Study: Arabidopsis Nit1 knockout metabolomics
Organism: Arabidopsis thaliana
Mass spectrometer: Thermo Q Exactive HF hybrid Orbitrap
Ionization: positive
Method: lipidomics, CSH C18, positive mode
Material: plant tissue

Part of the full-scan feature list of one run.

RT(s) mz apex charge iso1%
363 380.2802 3.4e5 - -
364 810.5999 1.6e6 1 45
364 236.1680 1.6e6 1 13
364 214.1021 1.2e6 - -
364 279.1530 6.2e5 - -
364 784.6618 3.6e6 1 63
364 791.6270 1.6e6 1 17
364 887.7313 6.6e5 - -
364 767.6343 5.5e5 1 69
365 583.4157 3.9e5 - -
365 141.0006 4.1e6 1 6
365 838.6395 4.1e6 1 52
365 654.6044 2.2e6 1 40
365 969.6503 2.1e6 1 57
365 200.0741 6.8e5 - -
365 852.6489 6.0e5 1 72
365 964.6960 5.9e5 1 82
365 996.7172 5.7e5 1 53
365 197.1509 5.7e5 2 14
365 210.6643 4.5e5 - -
365 888.7347 4.4e5 - -
365 880.6288 4.1e5 1 67
366 814.6335 3.0e6 1 51
366 800.6256 2.2e6 1 51
366 1001.6705 4.6e5 1 61
366 563.5199 3.6e5 - -
366 805.5816 2.8e6 1 54
367 214.1057 4.1e5 - -
367 907.5341 3.2e6 1 59
367 366.2645 1.6e6 1 28
367 478.3901 9.9e5 - -
367 191.0707 5.6e5 - -
367 867.6653 5.0e5 - -
368 845.6821 1.5e6 - -
368 891.5290 7.2e5 - -
368 209.0812 5.8e5 - -
368 536.5774 6.4e5 - -
368 551.4261 4.6e5 - -
368 918.5274 4.2e5 - -
368 221.3846 3.7e5 - -
